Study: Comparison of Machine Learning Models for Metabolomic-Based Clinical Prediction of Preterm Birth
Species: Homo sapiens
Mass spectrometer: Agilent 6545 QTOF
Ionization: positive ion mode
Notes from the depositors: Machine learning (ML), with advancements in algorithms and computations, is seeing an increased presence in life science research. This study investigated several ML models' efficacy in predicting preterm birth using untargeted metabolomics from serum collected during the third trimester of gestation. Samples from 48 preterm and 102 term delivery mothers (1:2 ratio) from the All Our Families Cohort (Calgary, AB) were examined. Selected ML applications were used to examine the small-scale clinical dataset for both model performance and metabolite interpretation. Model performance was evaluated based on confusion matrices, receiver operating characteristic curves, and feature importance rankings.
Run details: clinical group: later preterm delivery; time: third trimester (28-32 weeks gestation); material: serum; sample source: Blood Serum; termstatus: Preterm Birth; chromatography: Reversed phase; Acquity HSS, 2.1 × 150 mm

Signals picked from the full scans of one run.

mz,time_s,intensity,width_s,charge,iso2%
373.218,492,7.8e2,4,-,-
305.208,492,7.6e2,5,-,-
224.096,492,6.8e2,3,-,-
240.068,492,6.1e2,3,-,-
472.302,492,1.9e3,3,1,-
285.066,492,1.1e3,4,-,-
450.320,492,1.1e3,3,1,-
432.309,492,7.3e2,3,-,-
630.888,492,6.6e2,10,-,-
353.156,492,1.5e3,4,-,-
179.143,492,1.0e3,4,-,-
414.299,492,1.0e3,3,-,-
347.266,492,5.5e2,3,-,-
265.143,492,5.3e2,5,-,-
302.305,493,2.2e3,4,1,-
223.167,493,5.9e2,12,-,-
219.135,493,1.7e3,5,-,-
606.383,493,1.2e3,6,-,-
630.386,493,9.1e2,11,-,-
608.373,494,1.3e3,11,2,-
607.397,494,5.7e2,10,-,-
605.895,494,5.7e2,9,-,-
309.130,494,1.6e3,4,1,-
329.315,494,5.7e2,5,-,-
558.420,494,5.4e2,8,-,-
253.140,495,1.8e3,4,-,-
155.570,495,1.0e3,3,-,-
176.142,495,1.9e3,4,1,-
564.347,495,1.7e3,10,1,-
275.122,495,1.3e3,4,-,-
586.861,495,1.0e3,11,-,-
213.148,495,8.6e2,4,-,-
231.159,495,5.3e2,4,-,-
405.188,495,2.2e3,4,1,-
387.179,496,2.1e3,4,1,-
404.206,496,1.7e3,4,-,-
425.135,496,1.6e3,3,1,-
323.145,496,7.5e2,11,-,-
586.360,496,1.4e3,10,-,-
343.208,496,1.2e3,7,-,-
564.849,497,1.0e3,10,-,-
396.240,497,8.9e2,12,2,-
291.205,497,7.5e2,4,-,-
542.334,497,1.8e3,10,-,-
418.253,497,7.5e2,15,-,-
269.208,497,6.2e2,4,-,-
262.178,497,1.0e3,4,-,-
539.856,497,5.9e2,11,-,-
259.130,498,1.8e3,7,-,-
347.180,498,1.0e3,4,-,-
303.216,498,3.6e3,3,1,-
295.151,498,1.3e3,9,-,-
440.266,498,5.9e2,16,-,-
725.462,498,5.8e2,16,-,-
191.599,498,1.3e3,3,2,-
171.086,498,9.5e2,3,-,-
374.226,499,9.1e2,12,-,-
341.163,499,5.4e2,5,-,-
253.178,499,1.2e3,7,-,-
542.835,499,1.1e3,10,-,-
520.321,500,2.0e3,11,2,-
681.437,500,1.3e3,13,-,-
498.308,500,1.8e3,11,-,-
198.185,500,9.5e2,4,-,-
349.161,500,6.0e2,10,-,-
128.951,501,1.5e3,121,-,-
280.190,501,7.8e2,5,-,-
517.843,501,5.9e2,10,-,-
498.810,501,9.6e2,11,2,-
412.319,502,6.2e2,4,-,-
638.414,502,6.3e2,13,-,-
279.192,502,1.6e3,9,-,-
255.156,502,1.0e3,3,-,-
476.796,502,7.5e2,12,2,-
208.065,502,5.7e2,4,-,-
224.604,503,1.7e3,3,2,-
232.590,503,1.0e3,3,-,-
337.197,503,8.1e2,6,-,-
305.208,503,6.8e2,7,-,-
476.185,503,6.7e2,3,-,-
233.591,503,5.7e2,4,-,-
407.182,503,2.6e3,3,1,-
221.117,503,1.1e3,3,-,-
453.178,503,9.3e2,4,-,-
594.389,503,8.2e2,12,-,-
388.200,503,5.7e2,3,-,-
342.177,503,5.6e2,3,-,-
175.111,503,5.5e2,3,-,-
281.172,503,1.0e3,15,-,-
199.094,503,9.7e2,4,-,-
333.166,503,7.7e2,4,-,-
637.411,504,2.1e3,14,-,-
262.144,504,1.9e3,3,-,-
339.153,504,1.8e3,4,1,-
178.581,504,1.5e3,4,2,-
374.163,504,1.1e3,3,-,-
450.320,504,1.1e3,4,1,-
472.302,504,1.0e3,4,1,-
161.096,504,5.7e2,4,-,-
476.295,504,1.6e3,12,-,-
315.134,504,1.4e3,3,2,-
593.386,504,3.2e3,11,-,-
275.161,504,2.5e3,11,-,-
531.219,504,1.2e3,3,-,-
137.523,504,8.7e2,3,-,-
181.038,504,7.1e2,4,-,-
208.099,504,7.0e2,4,-,-
367.171,505,1.5e3,4,-,-
121.029,505,8.1e2,4,-,-
269.111,505,5.7e2,3,-,-
278.116,505,5.3e2,3,-,-
307.048,505,3.1e3,3,1,-
242.070,505,1.9e3,3,2,-
269.172,505,1.7e3,4,-,-
172.052,505,1.4e3,4,2,-
233.153,505,1.0e3,4,-,-
159.525,505,8.9e2,4,-,-
340.023,505,8.1e2,4,-,-
180.038,505,6.7e2,3,-,-
506.304,505,5.5e2,16,-,-
544.404,505,6.3e2,13,-,-
324.038,505,5.7e2,4,-,-
114.502,506,7.9e2,5,-,-
251.127,506,2.5e3,3,1,-
209.117,506,1.5e3,3,-,-
454.282,506,1.5e3,11,2,-
379.208,506,6.5e2,4,-,-
174.560,506,9.2e2,3,-,-
255.099,507,8.0e2,4,-,-
437.192,507,2.3e3,3,1,-
445.198,508,1.5e3,11,-,-
439.229,508,4.1e3,4,1,-
462.278,508,6.1e2,14,-,-
333.202,509,1.8e3,4,1,-
432.268,509,9.1e2,12,2,-
476.619,509,5.3e2,11,-,-
500.378,509,8.4e2,11,-,-
219.174,509,6.0e2,5,-,-
337.161,510,1.4e3,4,-,-
489.302,510,1.1e3,7,-,-
561.360,510,1.3e3,7,1,-
363.177,511,1.7e3,4,1,-
339.177,511,4.0e3,4,1,-
659.406,511,7.7e2,11,2,-
209.154,512,4.1e3,4,1,-
121.088,512,2.5e3,4,-,-
306.206,512,1.0e3,4,-,-
231.136,512,2.0e3,4,1,-
410.255,512,6.3e2,12,-,-
461.943,512,5.9e2,9,-,-
456.352,513,9.0e2,9,-,-
122.096,513,2.2e3,4,-,-
297.177,513,2.0e3,4,1,-
269.208,513,1.2e3,4,-,-
483.255,513,5.4e2,8,-,-
305.208,513,2.6e3,8,-,-
637.896,513,6.2e2,12,-,-
317.172,514,5.5e2,10,-,-
563.339,514,7.2e2,8,1,-
321.166,515,2.5e3,4,1,-
335.182,515,1.2e3,12,-,-
615.381,515,1.0e3,11,2,-
491.299,515,1.0e3,17,-,-
186.185,515,8.7e2,6,-,-
249.145,515,6.9e2,6,-,-
473.145,515,5.5e2,8,-,-
315.156,515,8.0e2,4,-,-
415.210,515,7.6e2,4,-,-
323.146,516,1.3e3,4,-,-
593.870,516,7.8e2,9,-,-
513.313,516,6.2e2,15,-,-
308.125,517,2.7e3,4,1,-
286.143,517,1.8e3,3,1,-
347.182,517,6.6e2,4,-,-
305.172,517,5.7e2,12,-,-
353.192,518,5.3e2,6,-,-
519.312,518,6.8e2,12,-,-
469.287,518,1.2e3,12,-,-
98.984,518,6.3e2,5,-,-
329.004,518,6.2e2,6,-,-
348.989,519,2.0e3,4,-,-
317.136,519,6.6e2,3,-,-
352.984,519,5.7e2,4,-,-
350.986,519,1.8e3,5,-,-
447.775,519,8.3e2,13,-,-
327.007,519,6.4e2,5,-,-
239.125,519,9.8e2,4,-,-
289.177,519,9.0e2,4,-,-
261.145,519,6.7e2,8,-,-
417.224,519,5.7e2,3,-,-
307.223,520,5.5e2,11,-,-
373.255,520,2.0e3,6,1,-
571.354,520,1.2e3,12,2,-
255.195,520,9.2e2,4,-,-
237.184,520,5.9e2,7,-,-
269.172,521,3.4e3,4,1,-
447.273,521,1.8e3,13,-,-
339.214,521,8.2e2,5,-,-
469.788,521,6.2e2,15,-,-
271.190,521,9.6e2,3,-,-
184.591,521,1.2e3,3,-,-
345.203,521,9.5e2,4,-,-
164.078,521,7.6e2,4,-,-
258.279,521,7.1e2,7,-,-
327.156,521,6.6e2,4,-,-
517.276,522,1.6e3,3,-,-
422.783,522,6.9e2,14,2,-
301.252,522,5.5e2,4,-,-
361.257,522,2.8e3,3,1,-
221.151,522,2.6e3,11,-,-
425.260,522,2.1e3,11,1,-
257.174,522,9.6e2,4,-,-
549.843,522,7.9e2,10,-,-
96.960,522,7.6e2,114,-,-
444.796,522,5.6e2,14,2,-
343.247,523,2.6e3,3,1,-
200.106,523,9.9e2,4,-,-
277.141,523,1.0e3,5,-,-
664.423,523,9.3e2,6,-,-
518.279,523,5.5e2,4,-,-
265.141,523,1.9e3,4,-,-
293.135,523,1.0e3,4,-,-
403.749,523,9.0e2,13,-,-
304.299,523,8.6e2,4,-,-
363.177,524,2.5e3,4,1,-
425.763,524,8.4e2,12,-,-
341.156,524,6.4e2,4,-,-
179.107,524,7.8e2,5,-,-
235.166,525,1.7e3,4,-,-
195.583,525,1.7e3,4,2,-
188.070,525,7.4e2,3,-,-
324.216,525,6.1e2,4,-,-
317.172,525,5.9e2,9,-,-
510.641,525,5.6e2,10,-,-
403.248,525,2.2e3,14,1,-
475.287,525,6.9e2,9,-,-
525.316,525,5.4e2,11,-,-
263.158,525,5.4e2,4,-,-
783.505,526,5.9e2,14,-,-
622.420,526,1.2e3,8,1,-
505.316,526,1.1e3,10,2,-
527.329,526,1.1e3,12,2,-
186.956,526,9.1e2,127,-,-
381.736,526,6.9e2,11,-,-
400.770,527,6.0e2,12,2,-
237.146,527,1.5e3,4,-,-
621.417,528,4.2e3,7,-,-
329.229,528,3.7e3,5,1,-
381.234,528,2.1e3,12,-,-
295.152,528,8.2e2,4,-,-
398.240,528,3.2e3,3,1,-
407.182,528,9.8e2,4,-,-
351.215,528,9.1e2,5,-,-
386.253,528,1.1e3,4,1,-
313.164,528,7.2e2,4,-,-
426.299,528,5.5e2,5,-,-
739.480,529,1.3e3,11,1,-
357.203,529,9.2e2,4,-,-
468.307,529,7.7e2,5,-,-
279.156,529,1.1e3,6,-,-
453.245,530,2.9e3,3,1,-
431.261,530,1.1e3,5,-,-
331.141,530,6.1e2,4,-,-
163.586,530,1.5e3,4,-,-
695.454,530,2.9e3,12,1,-
233.587,530,1.5e3,4,-,-
777.393,530,9.9e2,3,1,-
483.302,530,7.6e2,11,-,-
359.221,530,6.4e2,14,-,-
339.213,531,4.1e3,3,1,-
172.169,531,2.8e3,3,-,-
181.076,531,8.5e2,4,-,-
432.252,531,7.3e2,4,-,-
404.218,531,7.1e2,3,-,-
795.358,531,6.3e2,2,-,-
586.360,531,5.6e2,14,-,-
254.100,531,1.3e3,3,2,-
160.562,531,1.2e3,4,-,-
234.148,531,9.8e2,4,-,-
652.430,532,1.3e3,11,1,-
461.289,533,7.0e2,7,-,-
274.180,533,5.5e2,5,-,-
646.471,534,8.0e2,11,-,-
644.903,534,6.0e2,12,-,-
666.415,534,5.6e2,13,-,-
564.347,534,9.4e2,12,2,-
267.192,534,5.9e2,5,-,-
363.177,535,1.1e3,5,-,-
247.167,535,2.8e3,5,1,-
325.161,535,2.7e3,5,1,-
319.187,535,2.5e3,11,-,-
251.198,535,1.8e3,5,1,-
542.333,535,1.1e3,15,2,-
317.172,535,1.0e3,6,-,-
157.083,535,7.0e2,111,-,-
296.162,535,1.4e3,5,-,-
351.177,535,1.0e3,5,-,-
267.156,535,9.1e2,5,-,-
602.446,535,8.9e2,10,1,-
140.068,535,8.0e2,5,-,-
89.008,535,7.1e2,47,-,-
409.216,535,6.0e2,4,-,-
285.107,536,1.4e3,2,-,-
289.138,536,1.2e3,3,-,-
644.401,536,7.2e2,11,-,-
254.084,536,6.4e2,4,-,-
483.255,536,6.0e2,3,-,-
501.176,536,5.3e2,3,-,-
323.146,536,3.7e3,8,-,-
411.205,536,3.1e3,3,1,-
569.328,536,2.9e3,3,1,-
281.208,536,1.1e3,4,-,-
276.195,536,9.3e2,3,-,-
297.110,536,8.4e2,4,-,-
90.976,536,7.9e2,3,-,-
226.951,536,7.1e2,2,-,-
519.253,536,6.0e2,3,-,-
243.090,536,5.8e2,3,-,-
107.966,536,5.7e2,24,-,-
313.234,536,5.3e2,3,-,-
341.156,536,2.7e3,5,1,-
299.080,536,1.9e3,4,1,-
238.111,536,1.2e3,4,-,-
244.129,536,8.9e2,3,-,-
285.146,536,7.8e2,4,-,-
203.102,536,7.3e2,3,-,-
295.111,536,6.6e2,4,-,-
271.086,537,1.6e3,4,-,-
353.192,537,1.2e3,4,-,-
333.166,537,7.0e2,4,-,-
278.208,537,1.5e3,5,-,-
447.195,537,9.0e2,2,-,-
420.258,537,7.1e2,3,-,-
323.181,537,6.3e2,10,-,-
331.150,537,6.2e2,3,-,-
324.149,537,6.1e2,9,-,-
241.177,537,2.3e3,4,1,-
622.388,537,7.9e2,13,-,-
197.085,537,6.2e2,5,-,-
465.245,538,2.3e3,3,1,-
380.255,538,9.2e2,7,-,-
209.190,538,1.8e3,4,-,-
191.179,538,8.2e2,4,-,-
261.145,538,6.4e2,5,-,-
395.230,539,9.0e2,5,-,-
281.138,539,7.4e2,4,-,-
119.086,539,2.0e3,4,-,-
846.440,539,9.0e2,2,-,-
135.080,539,7.0e2,4,-,-
867.368,539,5.7e2,2,-,-
494.252,540,2.5e3,3,1,-
520.321,540,1.6e3,13,2,-
227.083,540,1.4e3,4,-,-
514.315,540,1.3e3,4,-,-
473.264,540,6.0e2,4,-,-
247.596,540,5.7e2,4,-,-
188.143,540,2.0e3,4,1,-
517.843,540,6.2e2,14,2,-
558.420,540,1.1e3,10,1,-
187.586,540,1.0e3,4,-,-
295.189,541,1.8e3,4,1,-
495.830,541,8.4e2,12,2,-
285.203,541,5.7e2,4,-,-
490.289,541,1.7e3,5,1,-
253.631,541,1.4e3,5,2,-
321.202,541,5.6e2,12,-,-
600.877,541,5.4e2,12,-,-
498.308,542,2.5e3,11,-,-
297.240,542,6.4e2,4,-,-
255.193,542,5.7e2,4,-,-
564.378,542,1.8e3,10,-,-
212.201,543,6.8e2,4,-,-
498.809,543,1.2e3,13,-,-
619.401,543,8.4e2,8,-,-
186.185,543,7.1e2,6,-,-
476.295,544,3.2e3,13,2,-
122.096,544,1.9e3,7,-,-
224.143,544,1.9e3,4,1,-
600.376,544,7.7e2,12,-,-
239.162,544,5.7e2,4,-,-
121.088,544,1.7e3,6,-,-
183.175,544,6.0e2,5,-,-
134.096,544,5.6e2,5,-,-
477.297,545,5.4e2,14,-,-
578.362,545,8.5e2,11,2,-
451.163,545,6.4e2,10,-,-
515.316,545,5.9e2,11,-,-
275.161,545,8.4e2,9,-,-
335.218,545,7.4e2,13,-,-
279.193,546,1.4e3,8,1,-
473.817,546,1.2e3,12,2,-
473.145,546,9.1e2,9,-,-
454.783,546,1.8e3,12,-,-
405.223,546,7.0e2,3,-,-
269.077,546,6.1e2,4,-,-
547.344,546,9.9e2,7,-,-
251.163,547,1.4e3,4,-,-
556.349,547,7.2e2,11,2,-
451.804,547,1.3e3,12,2,-
238.170,547,2.2e3,6,-,-
